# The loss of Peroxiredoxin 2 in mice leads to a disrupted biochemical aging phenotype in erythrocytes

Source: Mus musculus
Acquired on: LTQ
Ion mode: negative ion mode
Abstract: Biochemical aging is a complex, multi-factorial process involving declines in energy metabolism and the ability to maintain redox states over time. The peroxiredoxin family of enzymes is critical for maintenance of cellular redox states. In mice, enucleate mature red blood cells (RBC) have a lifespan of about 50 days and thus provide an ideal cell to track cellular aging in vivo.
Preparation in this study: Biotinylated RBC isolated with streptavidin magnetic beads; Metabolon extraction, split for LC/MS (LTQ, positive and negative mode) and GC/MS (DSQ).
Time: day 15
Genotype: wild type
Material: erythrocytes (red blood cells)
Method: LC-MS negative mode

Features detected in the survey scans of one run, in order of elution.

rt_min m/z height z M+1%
4.45 540.4 1.3e3 - -
4.45 382.5 1.2e3 - -
4.45 431.8 1.2e3 - -
4.45 276.1 1.1e3 - -
4.45 463.9 1.0e3 - -
4.45 559.3 9.8e2 - -
4.46 347.8 6.0e3 1 29
4.46 257.2 4.2e3 1 25
4.46 433.0 1.5e3 - -
4.46 363.1 1.5e3 - -
4.46 365.2 1.2e3 - -
4.46 308.5 1.1e3 - -
4.46 353.8 1.1e3 - -
4.47 484.6 1.6e3 - -
4.47 262.3 1.4e3 - -
4.47 445.0 9.4e2 - -
4.47 239.1 4.6e3 - -
4.47 472.0 2.2e3 1 44
4.47 327.3 1.6e3 - -
4.47 384.7 1.5e3 - -
4.47 268.5 1.3e3 - -
4.47 448.5 1.1e3 - -
4.47 438.9 1.1e3 - -
4.47 302.3 1.1e3 - -
4.47 614.5 9.6e2 - -
4.48 364.0 2.9e3 - -
4.48 357.7 1.1e3 - -
4.49 250.2 2.1e3 - -
4.49 332.7 1.8e3 - -
4.49 287.0 1.5e3 - -
4.49 272.5 1.4e3 - -
4.49 286.3 1.4e3 - -
4.49 252.2 1.3e3 - -
4.49 684.8 1.2e3 - -
4.49 511.9 1.1e3 - -
4.49 483.0 1.1e3 - -
4.49 395.0 1.1e3 - -
4.49 430.8 1.0e3 - -
4.49 668.5 9.6e2 - -
4.50 439.9 2.1e3 - -
4.50 386.7 1.6e3 - -
4.50 376.5 1.4e3 - -
4.50 569.3 1.2e3 - -
4.50 335.5 1.1e3 - -
4.50 336.9 1.0e3 - -
4.50 529.2 1.0e3 - -
4.50 453.9 9.7e2 - -
4.50 480.6 9.4e2 - -
4.50 567.6 9.3e2 - -
4.51 350.2 1.5e3 - -
4.51 455.3 1.3e3 - -
4.51 414.8 1.2e3 - -
4.51 517.4 1.0e3 - -
4.51 531.0 9.5e2 - -
4.51 534.2 9.5e2 - -
4.51 510.8 9.5e2 - -
4.51 458.6 9.4e2 - -
4.51 345.3 2.1e3 - -
4.51 459.7 1.8e3 - -
4.51 528.2 1.7e3 - -
4.51 356.0 1.6e3 - -
4.51 373.1 1.4e3 - -
4.51 326.1 1.3e3 - -
4.51 413.5 1.2e3 - -
4.51 473.6 9.7e2 - -
4.52 418.1 3.8e3 - -
4.52 111.2 2.7e3 - -
4.52 365.6 1.2e3 - -
4.52 359.0 1.2e3 - -
4.53 433.5 1.6e3 - -
4.53 303.2 1.2e3 - -
4.53 586.5 1.2e3 - -
4.53 608.4 1.2e3 - -
4.53 677.6 1.1e3 - -
4.53 335.9 1.0e3 - -
4.54 440.5 4.7e3 - -
4.54 293.2 2.1e3 - -
4.54 374.3 1.5e3 - -
4.54 407.8 1.5e3 - -
4.54 416.8 1.5e3 - -
4.54 564.7 1.4e3 - -
4.54 502.6 1.3e3 - -
4.54 500.7 1.2e3 - -
4.54 441.9 1.2e3 - -
4.54 258.5 1.2e3 - -
4.54 354.9 1.0e3 - -
4.54 567.0 9.7e2 - -
4.54 457.2 9.2e3 - -
4.54 343.2 2.1e3 - -
4.54 396.1 1.8e3 - -
4.54 391.8 1.3e3 - -
4.54 378.6 1.2e3 - -
4.54 381.2 1.1e3 - -
4.54 606.5 9.4e2 - -
4.55 370.7 1.8e3 - -
4.55 247.1 1.5e3 - -
4.55 395.0 1.3e3 - -
4.55 344.3 1.3e3 - -
4.55 503.7 1.1e3 - -
4.55 419.4 1.1e3 - -
4.55 266.3 1.0e3 - -
4.55 571.4 9.4e2 - -
4.56 546.2 2.0e3 - -
4.56 502.0 1.6e3 - -
4.56 542.0 1.5e3 - -
4.56 263.2 1.5e3 - -
4.56 460.6 1.2e3 - -
4.56 461.7 1.2e3 - -
4.56 367.8 1.2e3 - -
4.56 394.5 1.1e3 - -
4.56 441.4 9.9e2 - -
4.56 485.9 9.4e2 - -
4.57 407.4 5.3e3 1 31
4.57 578.0 3.3e3 1 39
4.57 341.1 1.9e3 - -
4.57 439.6 1.8e3 - -
4.57 326.9 1.8e3 - -
4.57 273.1 1.6e3 - -
4.57 455.7 1.2e3 - -
4.57 530.5 1.2e3 - -
4.57 590.5 1.0e3 - -
4.57 174.3 8.5e3 - -
4.57 514.4 2.3e3 - -
4.57 282.4 2.1e3 - -
4.57 468.7 1.4e3 - -
4.57 623.3 1.3e3 - -
4.57 480.9 1.3e3 - -
4.58 285.3 2.6e3 - -
4.58 372.7 1.9e3 - -
4.58 462.6 1.6e3 - -
4.58 553.6 1.4e3 - -
4.58 431.2 1.1e3 - -
4.58 531.6 9.9e2 - -
4.59 352.9 1.6e3 - -
4.59 340.6 1.5e3 - -
4.59 216.3 1.4e3 - -
4.59 524.8 1.3e3 - -
4.59 500.3 1.3e3 - -
4.59 515.4 1.2e3 - -
4.59 300.6 1.2e3 - -
4.59 465.0 1.2e3 - -
4.59 655.3 1.2e3 - -
4.59 347.2 1.2e3 - -
4.59 518.4 1.1e3 - -
4.59 615.8 1.1e3 - -
4.59 304.3 9.9e2 - -
4.59 445.7 9.6e2 - -
4.60 417.7 3.0e3 - -
4.60 396.6 1.6e3 - -
4.60 502.7 1.5e3 - -
4.60 363.5 1.1e3 - -
4.60 492.1 9.7e2 - -
4.60 447.7 9.3e2 - -
4.60 239.1 3.4e3 - -
4.60 387.5 1.9e3 - -
4.60 204.1 1.6e3 - -
4.60 321.4 1.4e3 - -
4.60 240.2 1.2e3 - -
4.60 449.3 1.2e3 - -
4.60 393.8 1.0e3 - -
4.61 316.8 4.9e3 - -
4.61 313.3 2.6e3 - -
4.61 673.2 2.4e3 1 52
4.61 480.2 2.4e3 - -
4.61 632.0 2.1e3 - -
4.61 396.3 2.0e3 - -
4.61 456.4 1.4e3 - -
4.61 466.0 1.4e3 - -
4.61 322.5 1.3e3 - -
4.61 367.3 1.2e3 - -
4.61 362.6 1.1e3 - -
4.61 485.3 1.1e3 - -
4.61 390.2 1.1e3 - -
4.61 423.6 9.8e2 - -
4.62 212.2 4.9e3 - -
4.62 144.3 4.2e3 - -
4.62 330.5 3.0e3 - -
4.62 524.4 2.2e3 - -
4.62 348.7 1.5e3 - -
4.62 499.9 1.3e3 - -
4.63 262.2 2.9e3 - -
4.63 264.2 2.4e3 - -
4.63 474.8 1.7e3 - -
4.63 308.4 1.3e3 - -
4.63 424.6 1.2e3 - -
4.63 452.2 1.0e3 - -
4.63 498.5 9.5e2 - -
4.63 335.6 1.6e3 - -
4.63 482.2 1.2e3 - -
4.63 432.5 1.2e3 - -
4.63 700.4 9.9e2 - -
4.63 519.2 9.8e2 - -
4.63 633.1 9.3e2 - -
4.64 405.3 4.3e3 - -
4.64 440.1 1.7e3 - -
4.64 386.4 1.3e3 - -
4.64 252.6 1.2e3 - -
4.64 454.4 1.1e3 - -
4.64 661.0 9.8e2 - -
4.65 328.6 3.1e3 - -
